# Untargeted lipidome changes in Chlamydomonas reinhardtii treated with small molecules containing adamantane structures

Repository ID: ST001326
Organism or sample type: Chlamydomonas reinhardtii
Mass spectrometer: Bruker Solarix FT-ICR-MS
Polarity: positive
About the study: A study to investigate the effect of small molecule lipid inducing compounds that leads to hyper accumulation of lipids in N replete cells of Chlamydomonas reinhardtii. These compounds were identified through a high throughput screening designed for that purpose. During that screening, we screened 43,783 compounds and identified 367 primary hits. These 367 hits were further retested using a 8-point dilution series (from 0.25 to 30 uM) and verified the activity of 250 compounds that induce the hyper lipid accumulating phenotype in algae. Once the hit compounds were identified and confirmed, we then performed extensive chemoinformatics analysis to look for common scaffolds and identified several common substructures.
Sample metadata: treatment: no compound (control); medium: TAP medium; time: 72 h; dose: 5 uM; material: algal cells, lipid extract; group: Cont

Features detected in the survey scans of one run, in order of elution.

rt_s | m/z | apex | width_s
1283 | 952.513 | 6.6e6 | 10
1283 | 926.524 | 4.8e6 | 10
1283 | 926.492 | 3.9e6 | 8
1283 | 767.419 | 3.6e6 | 6
1283 | 2255.299 | 2.8e6 | 7
1283 | 790.504 | 1.8e6 | 7
1283 | 476.251 | 1.8e6 | 9
1284 | 952.396 | 4.6e6 | 10
1284 | 647.326 | 1.9e6 | 3
1285 | 799.542 | 4.0e6 | 14
1285 | 952.471 | 3.7e6 | 11
1285 | 1698.993 | 2.6e6 | 10
1285 | 1672.998 | 1.8e6 | 13
1285 | 806.512 | 1.8e6 | 13
1285 | 1932.613 | 5.1e6 | 5
1285 | 2256.118 | 2.7e6 | 17
1285 | 2256.328 | 2.6e6 | 7
1285 | 1515.665 | 2.4e6 | 8
1286 | 798.495 | 8.0e6 | 16
1286 | 805.465 | 3.8e6 | 9
1287 | 1515.907 | 5.7e6 | 11
1287 | 798.445 | 4.4e6 | 17
1287 | 805.537 | 3.0e6 | 11
1287 | 1515.464 | 2.5e6 | 12
1287 | 1699.993 | 2.4e6 | 11
1287 | 770.402 | 2.3e6 | 31
1287 | 399.260 | 2.3e6 | 18
1287 | 1698.827 | 1.7e6 | 7
1287 | 798.567 | 6.5e6 | 13
1287 | 2257.307 | 3.8e6 | 8
1287 | 805.496 | 2.7e6 | 4
1287 | 1510.250 | 2.6e6 | 11
1287 | 805.412 | 1.9e6 | 10
1288 | 585.411 | 7.4e6 | 12
1288 | 755.391 | 5.7e6 | 10
1288 | 585.440 | 5.5e6 | 9
1288 | 1928.457 | 4.5e6 | 5
1288 | 254.840 | 3.6e6 | 9
1288 | 755.469 | 3.4e6 | 11
1288 | 1945.196 | 2.9e6 | 5
1288 | 1924.317 | 2.8e6 | 5
1288 | 382.291 | 2.7e6 | 8
1288 | 1511.372 | 2.6e6 | 9
1288 | 755.442 | 2.5e6 | 8
1288 | 254.845 | 2.3e6 | 9
1288 | 191.128 | 1.9e6 | 7
1289 | 769.431 | 6.4e6 | 23
1289 | 382.275 | 3.8e6 | 9
1289 | 755.492 | 2.9e6 | 11
1289 | 1516.471 | 2.2e6 | 11
1289 | 769.399 | 4.6e6 | 31
1289 | 382.282 | 3.0e6 | 17
1289 | 382.228 | 2.2e6 | 4
1290 | 769.354 | 4.2e6 | 24
1290 | 770.458 | 3.1e6 | 14
1290 | 805.509 | 3.1e6 | 21
1290 | 767.511 | 2.6e6 | 4
1290 | 384.711 | 2.0e6 | 30
1291 | 767.489 | 2.2e6 | 5
1292 | 647.523 | 2.7e6 | 5
1292 | 647.990 | 2.1e6 | 5
1293 | 832.422 | 3.2e6 | 7
1293 | 1945.144 | 2.9e6 | 7
1293 | 1578.929 | 2.3e6 | 11
1294 | 832.475 | 6.2e6 | 8
1294 | 1936.738 | 5.6e6 | 7
1294 | 769.449 | 4.3e6 | 4
1294 | 832.369 | 3.5e6 | 9
1295 | 832.446 | 5.2e6 | 8
1295 | 798.504 | 2.3e6 | 4
1296 | 1932.562 | 5.0e6 | 7
1296 | 791.508 | 2.7e6 | 5
1299 | 738.393 | 4.7e6 | 11
1299 | 1648.998 | 2.2e6 | 8
1299 | 369.228 | 1.9e6 | 11
1300 | 739.452 | 3.8e6 | 7
1301 | 724.477 | 5.0e6 | 4
1301 | 1484.517 | 3.0e6 | 12
1301 | 1839.053 | 2.9e6 | 7
1301 | 1485.521 | 2.8e6 | 12
1301 | 1940.921 | 5.0e6 | 29
1301 | 1839.800 | 1.7e6 | 3
1301 | 1487.868 | 1.7e6 | 7
1302 | 382.274 | 4.3e6 | 4
1302 | 903.502 | 1.8e6 | 8
1303 | 1936.728 | 5.7e6 | 28
1303 | 464.284 | 4.5e6 | 10
1303 | 1840.054 | 3.3e6 | 7
1303 | 1517.918 | 2.6e6 | 5
1303 | 931.522 | 2.4e6 | 4
1303 | 1674.467 | 6.9e6 | 11
1303 | 790.525 | 5.0e6 | 7
1303 | 1515.678 | 1.9e6 | 3
1303 | 1351.858 | 1.7e6 | 15
1304 | 464.271 | 4.5e6 | 7
1304 | 928.347 | 3.8e6 | 9
1304 | 1486.860 | 3.4e6 | 12
1304 | 1514.747 | 1.8e6 | 4
1305 | 1484.720 | 1.9e6 | 4
1305 | 1580.937 | 1.7e6 | 17
